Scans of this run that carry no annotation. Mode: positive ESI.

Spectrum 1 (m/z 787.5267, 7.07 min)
413.2397 11
431.2512 35
432.2523 12
449.2577 56
450.2590 15
451.2674 3
600.3740 4
600.8837 3
785.4666 44
787.5169 100

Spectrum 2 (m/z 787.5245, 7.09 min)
397.2683 3
413.2377 9
414.2451 4
431.2492 23
432.2578 9
449.2583 64
450.2647 9
451.2681 4
785.4670 89
787.5179 100

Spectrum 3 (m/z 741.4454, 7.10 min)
341.1298 2
353.2048 3
627.6558 2
738.4976 3
741.4382 100

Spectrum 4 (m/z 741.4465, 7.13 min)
323.2583 27
324.2586 14
345.2373 4
357.2322 4
370.1252 5
443.3507 11
468.3100 5
738.5132 4
741.4366 100

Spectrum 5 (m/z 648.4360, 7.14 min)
265.2539 1
283.2638 1
291.2316 2
345.1600 3
345.2371 100
346.2405 26
347.2443 3
361.2293 2
363.2542 2
397.2763 1

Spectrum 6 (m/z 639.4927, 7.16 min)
321.2110 11
322.2129 2
339.2211 72
340.2226 13
357.2310 100
358.2349 23
359.2336 2
375.2418 43
376.2447 9
639.4876 30

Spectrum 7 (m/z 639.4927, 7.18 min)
321.2108 13
322.2157 3
339.2209 67
340.2247 14
357.2318 100
358.2343 20
359.2324 2
375.2427 49
376.2459 8
639.4874 23

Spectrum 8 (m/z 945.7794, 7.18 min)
345.2378 100
346.2404 18
357.2278 2
639.4885 5
640.4911 18
641.4938 23
642.4941 6
643.4797 7
644.4822 3
645.5028 5

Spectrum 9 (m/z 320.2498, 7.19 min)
83.0851 73
93.0691 64
97.0672 87
107.0847 86
121.1010 83
125.0976 74
135.1165 85
149.1332 100
191.1776 67
265.2573 66

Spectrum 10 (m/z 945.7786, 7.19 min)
345.2376 100
346.2408 18
347.2459 2
639.4902 6
640.4898 18
641.4918 22
642.4926 7
643.4825 8
644.4835 3
645.4997 4

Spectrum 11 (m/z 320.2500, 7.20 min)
69.0666 54
81.0687 53
109.0993 46
111.0782 50
121.1011 100
135.1176 100
157.1237 42
163.1487 83
177.1640 49
247.2439 71

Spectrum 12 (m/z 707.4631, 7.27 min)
90.9785 3
292.1515 3
339.1144 2
447.2391 3
707.4562 100

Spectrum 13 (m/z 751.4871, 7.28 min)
129.0512 5
345.2303 5
417.2332 11
574.6263 5
596.3777 5
685.4174 6
751.4830 100

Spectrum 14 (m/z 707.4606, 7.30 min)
177.1004 4
461.2038 5
667.4631 4
707.4584 100

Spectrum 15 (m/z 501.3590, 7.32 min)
168.0229 4
305.9850 4
411.2307 6
412.2218 6
429.2311 10
447.2433 20
448.2566 7
477.2166 4
499.3641 13
501.3541 100

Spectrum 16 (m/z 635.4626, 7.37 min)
321.2365 9
324.9975 5
337.2066 31
343.2147 5
355.2139 100
356.2211 18
373.2262 48
374.2318 14
440.9186 5
633.4205 30

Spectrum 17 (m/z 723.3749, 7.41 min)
247.1682 6
261.0323 18
333.0909 100
334.0964 16
337.2499 7
355.2640 43
356.2710 19
357.2800 14
705.3572 7
721.4760 21

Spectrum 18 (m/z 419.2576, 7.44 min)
107.0845 5
137.0598 10
165.0914 7
357.2733 7
417.2462 5
419.2546 100

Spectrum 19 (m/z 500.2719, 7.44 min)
395.2265 53
396.2339 15
413.2350 83
414.2416 19
415.2461 9
431.2475 100
432.2513 24
433.2555 10
449.2577 32
450.2596 18

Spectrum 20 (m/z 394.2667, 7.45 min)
121.1021 22
145.1028 21
149.1306 23
217.1882 27
221.1573 23
263.1984 35
357.2790 100

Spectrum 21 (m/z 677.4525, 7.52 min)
620.4269 4
677.4459 100

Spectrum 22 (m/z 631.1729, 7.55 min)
89.0584 10
233.1173 10
243.0223 100
244.0239 24
261.0344 22
299.0859 58
315.0784 20
371.1461 56
372.1394 12
631.1686 44

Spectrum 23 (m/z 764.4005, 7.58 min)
158.0783 5
261.0300 11
315.0738 5
333.0904 100
334.0906 18
339.2692 6
414.2993 21
415.3030 5
746.3742 5
764.3994 12

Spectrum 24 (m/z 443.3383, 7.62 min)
119.0853 5
123.1181 4
151.0410 5
155.0353 4
165.0913 7
193.0859 6
211.0965 12
261.1304 4
443.3344 100

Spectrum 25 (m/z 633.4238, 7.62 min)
135.0117 4
243.0189 11
261.0304 3
393.1192 3
515.3300 4
631.4698 5
633.4177 100

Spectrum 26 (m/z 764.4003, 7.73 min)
227.1422 14
261.0308 12
317.0964 74
318.0995 11
319.2418 24
337.2525 57
338.2574 21
412.2847 100
413.2869 29
728.3682 11

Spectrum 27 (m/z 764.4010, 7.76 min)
209.1327 10
227.1409 16
317.0952 100
318.0971 15
319.2405 22
337.2522 57
338.2520 21
412.2853 91
413.2877 25
728.3799 11

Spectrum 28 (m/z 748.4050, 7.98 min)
238.1441 4
250.1507 3
261.0332 10
317.0945 100
318.1000 19
319.1006 5
321.2610 3
339.2679 8
414.2976 15
415.3069 5

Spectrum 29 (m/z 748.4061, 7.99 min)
158.0816 5
261.0326 17
317.0955 100
318.0988 19
319.0922 5
321.2606 4
339.2690 7
414.3030 8
415.2991 5
748.3992 7

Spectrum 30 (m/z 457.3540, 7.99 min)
123.1216 4
269.8315 5
457.3477 100

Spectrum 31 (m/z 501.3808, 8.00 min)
163.1444 6
457.2933 5
499.3438 7
501.3773 100

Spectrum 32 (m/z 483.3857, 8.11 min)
263.1989 6
335.1763 4
394.2753 4
454.3644 3
483.3815 100

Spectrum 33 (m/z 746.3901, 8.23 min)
261.0335 16
309.2571 20
317.0956 100
318.0939 13
337.2545 26
338.2588 12
355.2618 23
430.2961 16
730.3968 13
746.3807 20

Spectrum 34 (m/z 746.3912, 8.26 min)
215.1798 17
261.0304 15
317.0942 100
318.0957 17
337.2545 21
355.2617 23
430.2933 33
485.3640 23
671.3558 14
746.3926 14

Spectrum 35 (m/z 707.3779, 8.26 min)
261.0312 28
317.0948 43
318.0968 8
333.0900 100
334.0942 27
335.0871 10
355.2607 17
357.2774 8
705.4721 8
707.3721 13

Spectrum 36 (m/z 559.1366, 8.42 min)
167.0521 4
225.0405 4
285.0375 5
299.0641 5
301.2099 6
357.0646 7
559.1313 100

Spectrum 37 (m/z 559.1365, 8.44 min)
207.0318 2
224.0658 2
225.0532 3
226.0650 3
267.0047 2
287.0111 3
301.0615 2
356.0686 3
357.0694 4
559.1307 100

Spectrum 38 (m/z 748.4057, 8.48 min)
175.1472 4
261.0327 13
317.0960 100
318.0972 16
319.0964 6
321.2585 4
339.2678 5
414.3000 16
415.3024 4
748.3951 4

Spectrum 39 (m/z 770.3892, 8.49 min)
209.0778 8
327.2229 6
454.2894 57
455.3029 28
456.2833 6
485.3572 8
610.4029 8
640.4280 6
768.4726 9
770.3851 100

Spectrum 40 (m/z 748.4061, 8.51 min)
175.1474 6
261.0334 18
317.0956 100
318.0984 23
319.0972 9
339.2671 12
414.3018 23
415.3052 8
730.3874 7
748.3964 5

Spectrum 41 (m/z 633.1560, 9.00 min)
73.0470 3
223.0641 3
225.0433 3
225.0599 3
287.0101 3
299.0639 3
355.0749 6
357.0670 5
358.0638 3
633.1521 100

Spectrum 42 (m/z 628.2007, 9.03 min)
73.0461 29
223.0642 69
225.0458 23
266.9998 20
285.0090 37
299.0631 50
355.0696 100
356.0722 35
357.0673 19
359.0281 25

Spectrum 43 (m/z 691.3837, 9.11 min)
215.1807 4
261.0344 26
299.0851 6
317.0945 100
318.1009 18
319.0905 11
333.0883 6
357.2780 8
358.2797 6
691.3787 14

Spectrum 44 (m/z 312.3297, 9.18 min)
72.0801 5
74.0597 9
88.0748 13
95.0862 6
100.0751 11
102.0921 17
116.1058 7
158.1555 6
242.2535 8
312.3275 100

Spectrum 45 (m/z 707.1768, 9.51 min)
223.0648 2
225.0599 4
281.0479 2
301.0552 3
355.0747 2
356.0720 4
357.0685 7
359.0272 2
360.0336 4
707.1700 100

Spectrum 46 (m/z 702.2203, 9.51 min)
223.0658 52
224.0657 21
285.0086 34
299.0629 40
341.0188 33
355.0693 100
356.0715 32
357.0709 33
359.0262 38
429.0889 31

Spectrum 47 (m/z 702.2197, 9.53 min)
223.0657 36
285.0084 25
299.0607 30
341.0176 20
355.0722 100
356.0694 30
357.0688 23
359.0286 41
371.1014 22
429.0887 29

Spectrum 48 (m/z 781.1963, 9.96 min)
299.0642 6
341.0165 4
355.0706 12
356.0683 14
357.0705 16
371.1021 8
372.0992 7
429.0856 4
431.0842 8
781.1885 100

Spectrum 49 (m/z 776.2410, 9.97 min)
223.0636 29
281.0537 16
299.0627 32
355.0707 100
356.0707 33
357.0734 18
359.0295 29
371.1009 45
372.1065 16
429.0907 29

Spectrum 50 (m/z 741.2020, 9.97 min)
149.0431 20
239.0940 14
281.0516 17
282.0495 14
299.0611 100
300.0645 20
355.0692 13
359.0282 53
415.0358 17
429.0861 14

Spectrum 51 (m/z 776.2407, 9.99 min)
223.0644 35
297.0792 18
299.0620 26
355.0692 100
356.0692 26
357.0667 24
359.0248 24
371.1017 52
372.1037 19
429.0906 27

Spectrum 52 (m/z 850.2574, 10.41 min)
223.0630 20
299.0612 26
355.0692 100
356.0709 34
357.0663 20
359.0291 24
371.1022 55
372.1021 20
429.0875 33
445.1183 17

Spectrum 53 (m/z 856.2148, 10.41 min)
223.0615 16
355.0700 37
356.0743 32
357.0679 59
361.0305 14
371.0997 35
372.1043 25
373.1004 36
430.0888 15
856.2071 100

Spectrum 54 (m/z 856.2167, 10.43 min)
225.0633 23
355.0701 54
356.0747 49
357.0685 62
371.1010 43
372.1000 35
373.1001 27
374.0957 21
431.0883 22
856.2059 100

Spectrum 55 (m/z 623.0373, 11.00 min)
204.9725 8
393.9665 22
415.9776 14
455.9812 12
475.9947 13
477.9886 44
540.0057 100
541.0115 8
558.0161 31
623.0346 97

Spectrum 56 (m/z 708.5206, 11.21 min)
495.2622 41
496.2760 23
551.3277 86
552.3334 40
607.3915 87
608.3954 34
609.3918 12
663.4550 100
664.4565 42
665.4522 15

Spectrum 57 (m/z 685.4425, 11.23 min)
685.4368 100

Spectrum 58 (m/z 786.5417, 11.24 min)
122.0962 37
123.0995 14
124.0868 100
216.9249 17
551.3253 25
552.3352 20
607.3936 50
608.4011 27
663.4593 50
664.4631 21

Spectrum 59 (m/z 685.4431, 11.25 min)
685.4368 100

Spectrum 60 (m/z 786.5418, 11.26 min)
122.0962 53
124.0868 100
125.0891 8
495.2719 11
551.3322 25
552.3411 5
607.3896 34
608.3976 22
663.4521 39
664.4601 20

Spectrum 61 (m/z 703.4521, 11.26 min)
226.9515 10
375.1068 5
495.2661 71
496.2637 7
551.3273 100
552.3386 6
607.3952 100
608.3985 8
663.4575 67
701.4192 8

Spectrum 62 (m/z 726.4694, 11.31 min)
552.3242 1
608.3986 1
685.4363 100
686.4390 52
687.4410 12
688.4509 2
703.4517 1
704.4484 1

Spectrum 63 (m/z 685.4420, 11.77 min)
132.9870 3
148.9824 3
191.0694 3
226.9500 6
295.1533 4
336.9854 3
443.2423 3
669.5099 3
683.6300 5
685.4360 100

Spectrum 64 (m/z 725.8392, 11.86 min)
64.9785 9
87.0453 6
226.9513 16
352.8957 8
420.8836 7
519.2587 6
685.4369 100
686.4453 51
687.4523 16
723.4026 10

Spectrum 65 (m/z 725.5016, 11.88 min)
216.9213 8
226.9537 28
353.1713 7
658.9811 7
685.4370 100
686.4379 52
687.4462 8
723.3618 9
723.4408 9
725.5013 18

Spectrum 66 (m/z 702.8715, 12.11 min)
90.9764 11
132.9859 3
158.9633 15
200.9522 7
226.9516 100
227.9516 5
294.9394 6
362.9313 15
430.9145 10

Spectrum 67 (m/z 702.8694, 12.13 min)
90.9766 3
158.9636 15
226.9516 100
227.9549 3
228.9550 2
294.9395 8
362.9260 21
363.9293 1
430.9127 12
498.8916 1

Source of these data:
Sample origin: Homo sapiens
Instrument: maXis
Preparation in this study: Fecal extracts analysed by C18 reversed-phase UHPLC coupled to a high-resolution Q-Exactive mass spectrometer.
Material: feces
Clinical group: Crohn's disease
Data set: IBD Severity Part 2 Human Samples
Tags: Human, IBD, Fecal, Serum
